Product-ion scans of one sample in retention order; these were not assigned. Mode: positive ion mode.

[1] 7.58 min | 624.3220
393.9724,27|455.9897,22|475.9946,24|477.9899,45|540.0065,121|558.0173,37|622.0287,999

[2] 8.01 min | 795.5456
437.2188,34|795.5468,999

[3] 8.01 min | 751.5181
749.3889,13|751.5195,999

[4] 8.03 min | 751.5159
491.3781,16|493.3909,17|751.5178,999

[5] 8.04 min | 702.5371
89.0617,250|133.0858,999|177.1098,519|178.1195,244|503.3066,393|644.0116,706

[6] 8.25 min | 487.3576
109.1035,45|485.1140,232|487.3600,999

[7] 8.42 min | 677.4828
223.0532,29|231.1428,183|240.1464,50|313.2778,35|331.2165,62|349.1602,26|349.2274,46|350.2585,685|350.7613,323|351.2278,70|351.2599,34|353.2682,289|359.2599,29|369.2312,49|387.2447,45|677.4824,999

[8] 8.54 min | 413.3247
163.1557,17|319.1960,26|320.2019,20|337.2032,103|338.2120,25|339.2498,16|355.2166,21|371.1579,19|413.3249,999

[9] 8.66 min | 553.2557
550.6302,293|551.6308,176|553.2557,999

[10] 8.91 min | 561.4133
89.0605,29|147.1146,24|165.0921,64|199.0275,26|427.3607,23|545.4037,29|559.1304,575|559.3212,24|559.4124,125|561.4136,999

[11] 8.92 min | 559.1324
109.1015,17|165.0910,31|167.0721,19|209.0282,23|213.0399,18|223.0664,44|224.0617,31|225.0582,27|227.0424,27|284.0402,15|287.0099,40|299.0653,16|300.0658,28|301.0632,33|303.0569,17|333.1772,16|355.0729,18|357.0717,63|358.0706,46|373.1027,20|525.3085,26|543.4163,21|557.3763,20|559.1294,999

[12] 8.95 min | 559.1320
80.9511,17|223.0648,55|224.0639,27|225.0499,22|226.0566,27|227.0403,40|269.0017,19|285.0154,30|286.0122,23|287.0078,22|299.0658,30|301.0577,36|302.0620,19|303.0560,18|319.1525,19|335.2202,23|339.2450,19|356.0742,25|357.0646,64|358.0681,36|557.3765,27|557.4183,21|557.4694,18|559.1312,999

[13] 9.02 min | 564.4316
80.9490,23|128.1083,100|247.1660,146|281.1767,32|310.3090,25|339.2516,999|340.2544,234|341.2566,53|527.3016,23|561.1276,31|561.4116,44|562.1333,50|562.3324,30|562.4218,73|562.8735,29|564.4310,135

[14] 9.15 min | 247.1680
107.0598,59|116.9677,42|124.0866,999|125.0881,62|133.9770,42|148.0867,270|149.9491,49|150.9583,44|165.1116,129

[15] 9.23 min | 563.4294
143.0661,37|247.1701,76|283.1123,35|283.1958,34|337.2411,37|339.2509,999|340.2552,202|341.2536,37|561.4099,86|563.4310,360

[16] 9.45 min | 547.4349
197.0803,460|494.0036,580|544.4096,620|545.4119,913|545.4599,517|547.4287,999

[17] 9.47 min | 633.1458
224.0659,24|225.0521,25|285.0090,37|287.0102,36|298.0886,24|299.0602,34|301.0580,42|355.0726,56|356.0655,59|357.0670,107|358.0711,29|631.4522,25|633.1490,999

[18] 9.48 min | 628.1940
73.0461,53|91.0602,38|147.0653,33|149.0462,33|167.0582,31|207.0305,40|223.0652,529|224.0655,77|225.0432,180|227.0330,31|267.0033,38|267.9992,30|268.9838,36|281.0513,138|282.0525,39|283.0513,65|285.0120,381|286.0114,91|297.0823,93|299.0634,411|300.0640,175|301.0581,83|341.0201,84|355.0695,999|356.0724,263|357.0703,137|358.0692,41|359.0304,280|360.0316,73|371.1014,247|372.0992,56|373.0915,58|429.0898,86|430.0873,35|445.1130,36|625.0372,85

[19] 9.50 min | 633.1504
73.0489,14|149.0452,8|167.0590,9|223.0626,53|224.0628,19|225.0591,42|226.0454,8|226.0629,12|227.0384,14|242.8454,9|266.9985,16|268.0012,8|281.0525,8|285.0110,35|286.0115,12|287.0119,26|288.0158,9|299.0632,37|300.0621,15|301.0631,23|343.0151,9|355.0720,33|356.0669,50|357.0680,100|358.0688,42|359.0325,22|359.0752,10|360.0323,12|361.0233,32|362.0296,9|371.0982,9|372.0996,7|373.0995,19|374.0964,10|631.4258,8|633.1500,999

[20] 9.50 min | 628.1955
73.0483,65|149.0465,66|167.0572,61|207.0337,57|223.0645,476|224.0646,99|225.0438,211|226.0448,50|239.0942,27|266.9980,102|268.0002,30|281.0506,143|283.0487,33|285.0107,368|286.0110,116|287.0103,48|297.0843,69|299.0628,372|300.0625,140|301.0591,50|341.0177,87|342.0195,52|355.0712,999|356.0707,261|357.0667,159|358.0658,48|359.0296,219|360.0290,61|361.0283,30|371.1017,200|372.1021,61|373.0886,50|429.0892,46|430.0866,29|445.1144,27|625.0375,27

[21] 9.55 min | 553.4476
83.0875,99|101.0593,49|109.1016,44|111.0457,108|111.0823,43|115.0749,70|119.0872,66|121.1016,58|137.1310,60|151.1147,56|167.1049,51|175.1499,73|177.0948,62|217.1615,47|223.0640,62|298.3479,102|343.2678,77|355.0730,78|375.2893,44|391.3589,78|393.3046,48|535.4302,87|536.4437,56|550.6300,999|551.3324,233|551.4344,86|551.6327,689

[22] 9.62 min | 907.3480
283.0231,9|515.1963,11|886.3701,8|887.3795,10|907.3498,999

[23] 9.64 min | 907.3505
907.3497,999|907.5206,13

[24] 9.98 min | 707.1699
167.0576,20|184.8918,11|223.0639,46|224.0682,25|225.0624,45|267.0000,16|268.9969,10|281.0508,17|283.0482,10|285.0076,28|286.0146,11|287.0061,15|297.0836,11|298.0861,11|299.0605,52|300.0560,31|301.0287,13|301.0619,39|302.0575,15|341.0186,21|343.0164,15|355.0695,65|356.0712,69|357.0695,96|358.0689,39|359.0289,28|359.0654,21|360.0294,25|361.0258,26|371.1008,14|373.1000,29|429.0901,11|431.0839,29|447.1204,16|705.5261,22|707.1684,999

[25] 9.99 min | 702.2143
73.0471,39|147.0663,37|149.0464,67|167.0563,50|223.0647,423|224.0634,66|225.0448,110|226.0431,30|239.0960,38|266.9988,82|268.0013,33|281.0510,124|285.0102,237|286.0102,74|287.0080,53|297.0832,88|299.0630,413|300.0617,103|301.0622,82|341.0175,166|342.0201,54|343.0087,37|355.0707,999|356.0715,336|357.0684,210|359.0302,375|360.0282,117|361.0245,99|371.1021,265|372.1003,80|373.0951,49|429.0885,260|430.0888,89|431.0901,83|445.1190,59|446.1183,29

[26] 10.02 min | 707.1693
149.0446,16|184.8923,15|223.0662,39|225.0542,13|281.0505,26|282.0577,26|283.0546,13|284.8140,12|285.0115,17|286.0104,18|287.0111,20|297.0854,15|299.0662,48|300.0612,25|301.0620,28|341.0205,12|343.0238,18|355.0697,54|356.0734,92|357.0703,118|358.0676,26|359.0266,45|360.0262,19|361.0330,35|362.0345,12|363.0200,14|371.1018,16|372.1043,11|372.1651,15|373.0942,43|429.0909,12|431.0914,20|432.0886,11|447.1180,15|705.5231,41|707.1695,999

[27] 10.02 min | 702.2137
73.0485,130|149.0440,48|167.0609,37|207.0345,59|223.0640,477|224.0677,108|225.0486,171|226.0414,45|266.9961,119|268.0017,70|281.0521,155|284.8161,50|285.0107,306|286.0132,58|287.0094,67|297.0836,94|299.0622,549|300.0638,64|301.0620,44|341.0217,119|343.0146,74|355.0701,999|356.0713,448|357.0689,174|358.0717,39|359.0279,340|360.0310,138|361.0254,123|371.1015,266|372.1017,97|373.0936,77|429.0904,234|430.0892,118|431.0879,70|445.1208,85|446.1205,41

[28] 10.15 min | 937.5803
259.1712,174|260.1697,55|261.1754,61|527.3035,52|540.9450,54|935.5603,289|937.5749,999

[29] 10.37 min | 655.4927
119.0864,111|193.0862,38|319.2270,123|337.2712,33|375.2507,92|653.4772,100|655.4896,999

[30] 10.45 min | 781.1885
73.0477,19|91.0575,14|149.0462,21|223.0634,65|224.0678,33|225.0591,33|281.0514,31|282.0527,16|283.0498,17|285.0114,43|286.0092,16|287.0101,21|297.0826,15|299.0640,99|300.0630,38|301.0610,50|302.0593,15|341.0171,34|343.0146,20|355.0711,122|356.0706,120|357.0677,121|358.0681,41|359.0323,56|360.0298,38|360.0634,14|361.0265,45|371.1009,38|372.1027,33|373.0977,38|374.0966,15|375.0837,14|429.0908,27|431.0879,32|447.1132,14|781.1876,999

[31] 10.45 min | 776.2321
73.0476,46|149.0459,97|167.0565,74|223.0645,307|224.0652,76|225.0456,85|239.0969,42|266.9976,42|281.0526,142|282.0560,37|285.0100,191|286.0097,69|297.0819,80|298.0812,38|299.0629,458|300.0629,153|301.0617,57|341.0179,133|343.0179,37|355.0704,999|356.0710,310|357.0672,179|358.0668,50|359.0285,427|360.0292,112|361.0303,67|371.1028,361|372.1004,111|373.0867,67|374.0874,33|415.0370,39|429.0893,252|430.0905,101|431.0849,42|445.1187,97|503.1048,39

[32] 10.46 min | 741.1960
73.0482,115|147.0659,161|149.0448,354|150.0448,107|167.0579,233|207.0334,113|221.0850,158|222.0884,55|223.0727,59|225.0432,235|226.0460,47|227.0481,50|239.0951,368|240.0916,92|281.0513,540|282.0534,160|283.0454,84|284.8130,52|285.0112,101|299.0628,999|300.0627,279|301.0573,117|326.9720,59|341.0189,309|342.0224,70|342.7712,65|344.9792,207|355.0692,236|356.0708,87|359.0294,498|360.0285,158|361.0291,94|415.0381,357|416.0438,84|429.0841,120|503.1092,102

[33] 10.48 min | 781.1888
73.0471,47|149.0473,61|167.0580,60|223.0654,111|224.0670,49|225.0561,63|227.0450,27|267.0051,30|282.0551,35|283.0478,32|285.0144,58|287.0092,56|297.0858,36|299.0594,108|300.0648,63|301.0565,78|303.0209,32|341.0174,46|343.0188,46|355.0684,155|356.0708,166|357.0688,176|358.0657,49|359.0320,78|360.0306,78|361.0268,88|362.0224,36|371.1021,79|372.1010,68|373.1006,60|429.0934,28|430.0893,35|431.0820,62|432.0835,36|446.1208,27|781.1895,999

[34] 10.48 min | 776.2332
73.0475,64|149.0450,95|167.0571,83|207.0339,32|223.0642,312|224.0653,45|225.0446,110|267.0011,70|281.0538,163|282.0500,47|285.0100,215|286.0098,47|287.0094,32|297.0818,56|299.0620,444|300.0612,117|301.0616,53|341.0193,196|342.0165,36|355.0707,999|356.0718,375|357.0705,186|358.0678,59|359.0287,384|360.0283,168|361.0298,71|371.1028,284|372.1013,103|373.0948,75|415.0335,44|416.0345,31|429.0895,235|430.0920,104|431.0905,56|445.1227,80|446.1144,65

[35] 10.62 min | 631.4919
123.0776,40|164.9197,53|181.0499,41|211.0923,41|266.9985,43|357.0795,49|359.0358,39|620.9456,81|629.4980,68|629.5558,46|631.4890,999

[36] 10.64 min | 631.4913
190.9011,17|224.0665,15|313.2764,28|314.2832,16|319.2287,41|355.0709,33|628.4310,15|631.4914,999

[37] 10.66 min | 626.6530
123.0897,25|124.0838,25|190.9036,78|191.9045,25|223.0646,42|267.9447,34|269.9421,33|290.9432,25|299.0609,36|313.2720,72|314.2881,27|319.2301,27|331.9549,32|333.9487,37|351.9643,34|353.9433,26|355.0696,45|393.9794,35|394.9736,59|414.9835,31|415.9591,27|416.9807,26|456.9892,28|457.9915,25|476.9963,48|477.9933,42|478.9962,53|479.9927,47|540.0148,69|541.0090,168|542.0151,107|622.0322,87|623.0319,999|624.0343,854|625.0336,128

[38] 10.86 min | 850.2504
73.0477,52|149.0459,66|167.0556,58|223.0638,175|224.0637,37|225.0435,43|239.0959,37|266.9996,56|281.0508,109|282.0497,41|285.0093,152|286.0120,40|297.0820,102|298.0833,36|299.0632,282|300.0632,70|301.0616,54|341.0174,107|342.0201,39|355.0705,999|356.0711,307|357.0686,156|359.0285,266|360.0290,94|361.0260,67|371.1015,373|372.1021,132|373.0933,99|415.0374,38|429.0910,220|430.0912,111|431.0863,70|445.1217,140|446.1224,52|447.1129,29|503.1071,35

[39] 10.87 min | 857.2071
223.0640,95|225.0630,69|226.0416,29|284.8194,27|286.0146,46|287.0080,39|299.0630,64|300.0677,48|301.0616,79|302.0649,33|343.0162,37|344.0207,31|355.0706,96|356.0731,163|357.0688,163|358.0694,167|359.0287,75|359.0691,98|360.0260,34|361.0308,78|362.0346,53|363.0303,36|371.0972,53|372.1035,46|373.0972,75|374.1004,50|375.1037,33|376.0877,35|430.0853,28|431.0860,64|432.0900,26|433.0759,32|449.1135,33|855.1086,34|855.2063,999|857.2017,756

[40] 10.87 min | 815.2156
147.0644,88|149.0450,148|167.0561,145|221.0837,236|222.0854,39|225.0464,69|239.0942,420|240.0944,93|241.0997,87|267.0019,48|281.0531,225|282.0533,37|285.0080,156|299.0635,613|300.0610,129|301.0603,118|341.0196,74|342.0205,40|344.9816,51|355.0708,999|356.0705,361|357.0695,264|358.0701,40|359.0301,309|360.0310,85|361.0247,38|373.0867,38|374.0747,50|375.0880,36|415.0363,134|416.0355,96|417.0354,51|418.9963,74|429.0930,67|491.0484,38|645.5121,39

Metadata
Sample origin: Homo sapiens
Acquired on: maXis
Clinical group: AIDS
Method: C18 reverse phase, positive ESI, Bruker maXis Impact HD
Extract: ethanol-water (9:1)
Material: blood plasma
Project: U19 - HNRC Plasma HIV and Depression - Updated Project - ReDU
